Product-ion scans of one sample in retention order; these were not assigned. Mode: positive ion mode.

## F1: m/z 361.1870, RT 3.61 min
strong (>30%): 289.1656 361.1857
medium (5-30%): 290.1687
weak (<5%): 86.1024 120.0855 303.1823

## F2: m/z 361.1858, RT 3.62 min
strong (>30%): 289.1657 361.1862
medium (5-30%): 290.1690
weak (<5%): 86.1010 110.0750 137.0647

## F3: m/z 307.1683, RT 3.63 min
strong (>30%): 136.0805 138.0957 164.0751
medium (5-30%): 124.0810 137.0828 152.0746 165.0793 180.1044 182.0869
weak (<5%): 81.0764 105.0726 107.0559 107.0924 110.0756 120.0863 122.0657 130.0701 137.0644 139.0981 140.0747 147.1220 162.0588

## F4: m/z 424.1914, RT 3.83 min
strong (>30%): 180.1061
medium (5-30%): 120.0847 124.0811 167.0745 181.1094 292.2322 303.1745 421.3098
weak (<5%): 84.0866 110.0787 130.0918 159.0928 236.0620 243.0956 254.0745 283.1057 298.1063 304.1835 359.1333 377.1419 407.2002 409.2234

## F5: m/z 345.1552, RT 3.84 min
strong (>30%): 273.1346 345.1550
medium (5-30%): 159.0971 274.1385 283.0936 287.1492
weak (<5%): 79.0608 93.0743 110.0736 116.0743 119.0913 120.0842 131.0924 133.1071 137.0643 145.1072 147.0862 149.1367 201.1072 215.1322 309.0944 327.1025

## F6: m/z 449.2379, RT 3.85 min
strong (>30%): 377.2173 449.2383
medium (5-30%): 120.0852 124.0805 159.0969 180.1045 290.1069 308.1160 378.2190 379.2237
weak (<5%): 86.1025 129.1063 130.0698 143.1231 156.0807 164.0762 166.0916 202.0882 216.1053 244.1022 262.1163 309.1186

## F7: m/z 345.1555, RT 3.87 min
strong (>30%): 273.1349 345.1548
medium (5-30%): 274.1396 287.1489
weak (<5%): 86.1009 116.0739 119.0874 120.0874 133.0695 133.1062 137.0631 149.1011 159.0956 159.1228 166.0903 215.1333 243.1516 251.1418 275.1430 309.0909 327.0954 343.1724

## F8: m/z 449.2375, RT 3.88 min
strong (>30%): 377.2179 449.2373
medium (5-30%): 120.0864 180.1070 216.1071 262.1134 285.1906 290.1055 308.1153 378.2234
weak (<5%): 124.0816 130.0649 144.1076 156.0821 164.0757 206.1236 244.1011 303.1768 309.1145 313.1338 379.2167 430.1268

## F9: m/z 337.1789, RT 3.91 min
strong (>30%): 136.0802 164.0752
medium (5-30%): 124.0808 165.0774 181.1007 182.0849
weak (<5%): 106.0709 130.0697 137.0836 143.0895 177.0164 235.0042 281.0085 323.1639 335.1829

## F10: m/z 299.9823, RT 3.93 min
strong (>30%): 177.0166 193.9772 207.9785 225.9890 235.0037 243.9990
medium (5-30%): 189.9679 203.0309 236.0071 237.0014 245.0027 281.0090
weak (<5%): 178.0171 194.9798 196.0112 208.9818 226.9924 227.9844 245.9965 262.0091 283.9758 292.9768

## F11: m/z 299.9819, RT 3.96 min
strong (>30%): 177.0166 207.9774 225.9888 235.0032 243.9993
medium (5-30%): 189.9678 193.9765 196.0119 203.0320 236.0074 237.0009 281.0091 283.9770
weak (<5%): 110.0747 178.0207 194.9822 195.9723 226.9908 227.9847 245.0021 245.9982 262.0076

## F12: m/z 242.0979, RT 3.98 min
strong (>30%): 137.0641 179.0060 197.0178
medium (5-30%): 94.0460 105.0751 122.0410 138.0686 150.0726 160.9953 187.0804 210.0248 215.0269 220.0061 229.0897
weak (<5%): 107.0527 170.0532 180.0105 193.0211 205.0892 211.0801 237.1370 242.0979

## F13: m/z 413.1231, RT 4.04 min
strong (>30%): 411.2356 413.1228
medium (5-30%): 105.0761 120.0852 121.1049 131.0753 137.0652 149.1043 157.1066 173.1382 175.1141 185.1369 218.0596 226.0397 267.1747 271.1747 351.2498 375.2160 391.1002 393.2238 394.2274 395.2399

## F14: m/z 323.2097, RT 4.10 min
strong (>30%): 103.0807 131.0751
medium (5-30%): 73.0346 81.0758 85.0714 86.1030 91.0587 93.0762 105.0738 119.0906 126.0956 132.0775 133.1067 136.0791 138.0958 145.1049 147.1210 149.1006 150.0928 164.0746 166.0910 291.1741

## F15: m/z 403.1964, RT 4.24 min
strong (>30%): 331.1749 403.1952
medium (5-30%): 273.1715 332.1784 345.1920
weak (<5%): 107.0908 149.1386

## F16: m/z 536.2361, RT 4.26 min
strong (>30%): 148.0091 243.1370 536.2370
medium (5-30%): 86.1004 116.0761 120.0859 244.1403 248.1796 271.1333 329.0624 395.2566 403.2340 462.2702 484.2550 500.2175 501.2230 502.2635 503.2621 518.2342 520.2744 521.2765 533.2719

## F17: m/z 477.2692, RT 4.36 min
strong (>30%): 405.2490 477.2692
medium (5-30%): 406.2515
weak (<5%): 347.2102 351.1875 369.1968 399.1267 407.2538 451.1679

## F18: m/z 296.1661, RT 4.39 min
strong (>30%): 110.0656 124.0815 125.0879 136.0811 164.0755 211.1274 285.1626
medium (5-30%): 96.0857 126.0947 162.0954 165.0759 180.1062 212.1331 224.1351 225.1419 227.1445 239.1554 269.1319 270.1394 271.1474 283.1474 286.1665

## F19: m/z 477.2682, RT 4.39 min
strong (>30%): 405.2486 477.2681
medium (5-30%): 351.1880 406.2517
weak (<5%): 124.0813 126.0266 137.0652 145.1073 159.1215 180.1066 225.1646 301.1570 329.1464 337.2571 347.2048 369.1973 399.1275 407.2543 433.1610 451.1714 462.2671 475.2347

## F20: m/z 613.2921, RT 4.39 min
strong (>30%): 343.1686 344.1723 365.1498 490.2325 536.2370 591.3188 613.3007
medium (5-30%): 313.1537 325.1532 366.1554 462.2701 466.2350 467.2419 468.2484 491.2381 506.1967 518.2270 537.2396 538.2372 554.2487 592.3232 593.3307

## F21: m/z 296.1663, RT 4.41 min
strong (>30%): 110.0648 124.0810 125.0883 136.0808 211.1266 285.1627
medium (5-30%): 81.0646 96.0861 145.1037 164.0751 180.1090 212.1310 225.1436 226.1462 227.1408 239.1582 265.1367 269.1310 270.1405 271.1483 283.1458 286.1651

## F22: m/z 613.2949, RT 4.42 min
strong (>30%): 343.1682 365.1506 536.2361 537.2392 591.3168 613.3001
medium (5-30%): 202.0876 321.1599 325.1559 337.2558 344.1713 366.1547 462.2709 467.2426 484.2473 490.2320 491.2386 518.2284 520.2713 554.2445 592.3245 593.3307

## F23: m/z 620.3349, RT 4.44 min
strong (>30%): 148.0085 206.1216 277.1938 373.1784 395.2574 454.2721 455.2688 466.2352 472.2816 484.2508 502.2625 520.2718
medium (5-30%): 207.1234 343.1690 464.2203 465.2281 467.2430 473.2852 503.2636 521.2760 591.3188 620.3348

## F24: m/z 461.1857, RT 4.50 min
strong (>30%): 461.1863
medium (5-30%): 124.0809 130.0553 136.0657 137.0642 152.0625 250.1476 286.1828 304.1952 305.1912 314.1080 323.0989 337.1143 350.1350 364.1437 372.1575 373.1484 384.1566 393.1615 393.6655 459.2400 459.2837

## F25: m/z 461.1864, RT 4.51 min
strong (>30%): 304.1941 372.6505 461.1866
medium (5-30%): 107.0916 130.0524 136.0680 137.0648 145.1067 147.1227 228.0535 286.1854 307.1021 323.0918 323.1371 328.1122 364.1427 372.1520 373.1494 384.1539 393.1609 393.6615 459.2392

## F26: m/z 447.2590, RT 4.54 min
strong (>30%): 375.2380 447.2591
medium (5-30%): 376.2410
weak (<5%): 124.0810 137.0638 140.1114 253.1972 317.1954 377.2434 445.2558

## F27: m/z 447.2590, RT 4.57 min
strong (>30%): 375.2379 447.2589
medium (5-30%): 376.2414
weak (<5%): 124.0803 137.0644 159.1213 253.1956 445.2572

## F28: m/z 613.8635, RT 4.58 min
strong (>30%): 148.0089 217.0866 245.0811 316.1174 365.1495 462.2698 484.2525 502.2605 520.2712
medium (5-30%): 180.1065 246.0853 337.2545 341.2194 395.2574 429.2029 458.3141 463.2716 536.2398 571.2685 589.2748 610.3502 611.3612

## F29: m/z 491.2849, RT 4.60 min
strong (>30%): 419.2635 491.2848
medium (5-30%): 351.1852 420.2679
weak (<5%): 86.1028 120.0868 149.1012 233.1685 369.1991 387.2082 421.2664 472.3431 489.2636 489.3209

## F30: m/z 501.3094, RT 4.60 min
strong (>30%): 98.1021 217.1747 245.1681 273.1640
medium (5-30%): 86.1028 116.0761 126.0265 132.0853 134.1024 145.1074 159.1209 199.1517 208.0661 227.1478 229.1614 246.1709 274.1672 319.2462 337.2559 462.2684 463.2736 464.2786

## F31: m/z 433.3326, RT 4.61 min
strong (>30%): 228.0525 229.0581 414.2333
medium (5-30%): 107.0913 121.1081 133.1060 135.1202 145.1063 146.0318 147.1203 157.1040 159.1223 162.1188 199.1530 240.1075 258.1223 293.2148 304.1247 351.1917 396.2239 397.3115 413.3014

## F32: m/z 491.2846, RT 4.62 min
strong (>30%): 419.2645 491.2849
medium (5-30%): 420.2658
weak (<5%): 233.1683 351.1885 367.1311 369.1993 421.2722 489.3211

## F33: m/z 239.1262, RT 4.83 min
strong (>30%): 125.0591 133.0222 134.0659 145.0758 154.0795 174.0947 191.0633 203.1152 209.0725
medium (5-30%): 105.0440 112.9962 115.0118 131.0054 149.0184 151.0314 153.0724 167.0252 169.0434 171.0386 173.0515 229.0796 231.0920

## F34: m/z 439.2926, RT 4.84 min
strong (>30%): 131.0752 137.0648 308.0700
medium (5-30%): 85.0341 85.0699 103.0804 121.1050 123.0492 132.0790 138.0690 175.0409 250.1489 267.1750 277.1823 309.0758 351.0880 382.3232 422.1616
weak (<5%): 59.0559 117.0970 145.1047 352.0912

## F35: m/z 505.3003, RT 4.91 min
strong (>30%): 433.2787 505.3002
medium (5-30%): 434.2825
weak (<5%): 100.0801 355.2674 435.2894 445.2092 447.2939 448.3023 472.3317 503.2924 503.3305

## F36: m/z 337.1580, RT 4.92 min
strong (>30%): 145.0333 177.0592
medium (5-30%): 117.0390 144.0855 146.0374 149.0648 178.0620
weak (<5%): 91.0613 134.0403

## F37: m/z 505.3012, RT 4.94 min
strong (>30%): 505.3009
medium (5-30%): 433.2803 434.2814 447.2953 503.3355
weak (<5%): 100.0804 133.1032 135.1221 137.0667 147.1228 149.1011 180.1073 355.2665 356.2658 375.2402 427.1981 447.2490 448.2966 485.2804 502.2972 502.3231 503.3009

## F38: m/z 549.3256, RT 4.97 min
strong (>30%): 477.3051 549.3265
medium (5-30%): 455.3156 478.3062 547.3610
weak (<5%): 133.1089 159.1226 161.1372 227.1792 355.2654 381.3220 399.3276 409.1877 427.1973 445.2088 463.2169 479.3121 491.3253 529.3430 546.3097 546.3462 547.2510

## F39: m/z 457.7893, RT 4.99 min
strong (>30%): 389.2538
medium (5-30%): 131.0759 149.1009 159.1218 355.2655 387.2356 390.2607 431.2694 447.2429
weak (<5%): 95.0904 121.1067 133.1043 135.1221 145.1065 147.1238 161.1361 337.2610 411.2262 427.1929 429.2325 445.2044 455.2592

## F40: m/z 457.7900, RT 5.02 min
strong (>30%): 389.2544
medium (5-30%): 133.1063 145.1055 149.1015 159.1222 161.1389 355.2664 387.2389 390.2576 429.2332 431.2681 447.2433 455.2560
weak (<5%): 95.0906 131.0754 135.1215 163.1199 247.0882 409.1866 411.2223 413.2568 456.2690

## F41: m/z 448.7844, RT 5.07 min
strong (>30%): 159.1220 355.2654 427.2171 429.2337 445.2272 447.2434
medium (5-30%): 133.1056 135.1219 145.1054 147.1216 161.1375 173.1378 195.1414 199.1527 337.2557 353.2500 356.2704 373.2772 411.2238 430.2367 446.2325 446.4004

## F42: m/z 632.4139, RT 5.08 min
strong (>30%): 353.2501 355.2656 373.2753 445.2289 463.2388 465.2546 481.2483
medium (5-30%): 159.1215 161.1367 335.2409 337.2547 354.2562 356.2699 371.2597 374.2807 427.2176 429.2335 446.2317 447.2439 464.2428 466.2584 482.2520

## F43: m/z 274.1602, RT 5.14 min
strong (>30%): 105.0767 206.1209 215.1239 224.1285 233.1354
medium (5-30%): 81.0752 95.0908 107.0909 119.0918 131.0896 133.1039 143.0892 145.1062 157.1060 159.1222 161.1368 181.0936 187.0939 196.0965 200.1174 203.1053 251.0992

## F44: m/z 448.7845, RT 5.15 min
strong (>30%): 429.2328 447.2440
medium (5-30%): 133.1057 147.1218 159.1214 161.1375 195.1417 355.2665 356.2702 411.2217 430.2354 446.2784
weak (<5%): 95.0910 135.1219 145.1057 199.1521 213.1683 337.2549 373.2743 437.2793 445.2295 446.7849

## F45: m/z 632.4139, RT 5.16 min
strong (>30%): 447.2432 632.4148
medium (5-30%): 159.1216 355.2649 356.2693 373.2756 429.2335 448.2469 465.2546
weak (<5%): 161.1364 337.2555 374.2793 391.2879 410.2636 419.2678 430.2359 437.2795 446.2827 446.7854 466.2592 623.4087 623.9106

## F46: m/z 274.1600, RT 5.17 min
strong (>30%): 206.1192 215.1239 224.1282
medium (5-30%): 93.0757 95.0908 105.0750 119.0902 131.0903 133.1062 157.1053 159.1205 161.1370 176.0209 177.0906 183.0902 187.1089 196.0971 196.1129 205.1057 233.1336 253.1144 269.1064

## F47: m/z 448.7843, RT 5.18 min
strong (>30%): 429.2338 447.2434
medium (5-30%): 124.0803 133.1055 135.1210 140.1113 145.1053 147.1212 159.1217 161.1370 195.1429 355.2659 356.2695 410.2605 411.2228 430.2378 445.2289 446.2818
weak (<5%): 213.1686 253.1956 373.2766 446.7840

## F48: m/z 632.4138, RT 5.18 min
strong (>30%): 355.2660 447.2443 632.4150
medium (5-30%): 159.1217 337.2533 356.2682 373.2762 410.2617 429.2331 446.2808 448.2460 465.2539 466.2554 483.2645
weak (<5%): 161.1372 374.2780 391.2880 419.2684 445.2283 605.3951 614.9064 623.9061

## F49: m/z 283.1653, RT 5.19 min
strong (>30%): 206.1189 215.1237 224.1288
medium (5-30%): 95.0912 105.0749 107.0913 119.0901 121.1064 133.1064 145.1059 147.1216 159.1224 161.1381 187.1106 190.0984 196.1088 197.1134 200.1176 205.1151 209.1253 233.1333 269.1111

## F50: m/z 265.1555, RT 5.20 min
strong (>30%): 159.1214 206.1192 215.1244 224.1288
medium (5-30%): 91.0606 93.0749 95.0904 97.9740 105.0756 107.0915 119.0907 133.1074 143.0903 145.1054 170.0827 174.0956 187.1089 196.1031 197.1153 200.1162 205.1080 223.1207

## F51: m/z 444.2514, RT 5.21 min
strong (>30%): 138.0966 251.1783
medium (5-30%): 109.1059 122.0649 124.0806 133.1065 139.0996 140.1117 147.1221 149.1012 159.1208 161.1351 173.1384 180.1051 185.1360 199.1521 207.1517 279.1729 355.2672 429.2328 430.2374 444.2507

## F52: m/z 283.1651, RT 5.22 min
strong (>30%): 206.1193 215.1242 224.1290
medium (5-30%): 81.0762 95.0910 105.0756 107.0909 119.0902 121.1063 131.0907 133.1067 145.1060 159.1221 161.1370 190.0978 196.0985 197.1124 200.1167 203.1054 233.1342 269.1094 271.1261

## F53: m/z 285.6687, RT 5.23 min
strong (>30%): 206.1192 215.1240 224.1291
medium (5-30%): 95.0909 105.0758 107.0910 133.1061 135.1215 145.1057 159.1226 161.1374 187.1089 190.0975 196.0987 197.1120 200.1184 203.1060 233.1339 242.1391 251.0985 269.1105 271.1233

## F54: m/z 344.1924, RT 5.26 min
strong (>30%): 222.1893 239.1503
medium (5-30%): 81.0763 91.0604 93.0748 95.0913 105.0762 109.1053 139.0245 145.1080 155.1474 187.0398 212.1526 223.1791 226.2199 240.1523 240.2009 241.1621 258.1565 284.1709 298.1838 344.1939

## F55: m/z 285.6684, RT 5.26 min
strong (>30%): 206.1183 215.1242 224.1290 233.1333
medium (5-30%): 81.0765 95.0914 105.0747 107.0907 119.0909 133.1060 143.0587 144.0678 145.1061 147.1233 159.1216 161.1374 190.0987 196.0988 197.1131 200.1183 203.1068 269.1089

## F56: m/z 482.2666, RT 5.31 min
strong (>30%): 176.1116 335.1921 353.2025
medium (5-30%): 86.1018 158.1006 162.1170 169.1378 188.1491 241.1594 245.1680 289.1942 290.1966 317.1820 336.1963 354.2052
weak (<5%): 132.0854 160.0807 177.1127 189.1530 279.1723 318.1858 467.2440

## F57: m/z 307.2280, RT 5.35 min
strong (>30%): 214.1161 215.1226 223.1207 224.1294 232.1267 233.1345
medium (5-30%): 95.0914 119.0922 133.1031 147.1211 149.1011 169.0788 191.1084 195.1078 200.1158 205.1104 206.1197 210.1134 218.1271 241.1339 242.1397 307.2303

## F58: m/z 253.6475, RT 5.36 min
strong (>30%): 105.0757 107.0903 119.0901 169.0756 170.0830 196.0972 206.1182 215.1247 224.1295 233.1340
medium (5-30%): 93.0743 97.9722 133.1060 145.1044 147.1226 149.0610 157.1062 177.0916 183.0910 185.0535 203.0633 229.0803

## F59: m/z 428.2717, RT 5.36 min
strong (>30%): 355.2668 373.2771
medium (5-30%): 107.0908 119.0911 121.1071 133.1060 145.1063 147.1215 159.1217 161.1375 199.1531 207.1416 213.1685 245.1573 247.1732 261.1893 337.2567 356.2700 374.2816 411.2241 412.2280
weak (<5%): 259.1738

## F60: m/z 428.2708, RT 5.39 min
strong (>30%): 355.2661
medium (5-30%): 145.1056 147.1216 159.1215 161.1376 213.1678 245.1566 247.1724 356.2693 373.2766 411.2230 412.2271
weak (<5%): 85.0347 119.0907 133.1057 199.1521 227.1829 254.2064 261.1893 273.1885 337.2558 393.2113

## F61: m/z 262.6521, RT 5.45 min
strong (>30%): 206.1185 224.1283 233.1327
medium (5-30%): 91.0591 97.9730 105.0742 107.0913 119.0901 121.1063 131.0890 133.1064 147.1221 159.1198 163.0748 169.0774 170.0826 177.0908 196.0971 197.1084 203.0624 203.1031 215.1240

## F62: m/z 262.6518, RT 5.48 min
strong (>30%): 170.0829 206.1191 215.1229 224.1285 233.1350
medium (5-30%): 79.0601 95.0913 105.0750 107.0898 119.0910 131.0903 133.1053 143.0914 145.1038 147.1223 169.0759 178.0840 183.0900 196.0988 197.1090 203.0635 203.1056

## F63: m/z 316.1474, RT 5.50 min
strong (>30%): 180.1060 240.0576
medium (5-30%): 120.0851 121.0921 124.0804 138.0961 181.1083 196.0680 204.0382 214.0789 222.0477 224.0647 242.0718 258.0686
weak (<5%): 134.1025 166.0906 178.0584 206.0540 223.0519 241.0605 259.0733

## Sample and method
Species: Mus musculus
Mass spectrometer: impact
Health: Chagas disease (infected)
Extract: 50% methanol
Material: feces
Infection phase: post
Time: day 49 post-infection
Method: LC-MS C18 positive ESI, maXis Impact
Latitude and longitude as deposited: 32.84 N, 117.26 W
Treatment: Trypanosoma cruzi infection (CL+Luc)
Tags: Chagas, fecal, Trypanosoma cruzi
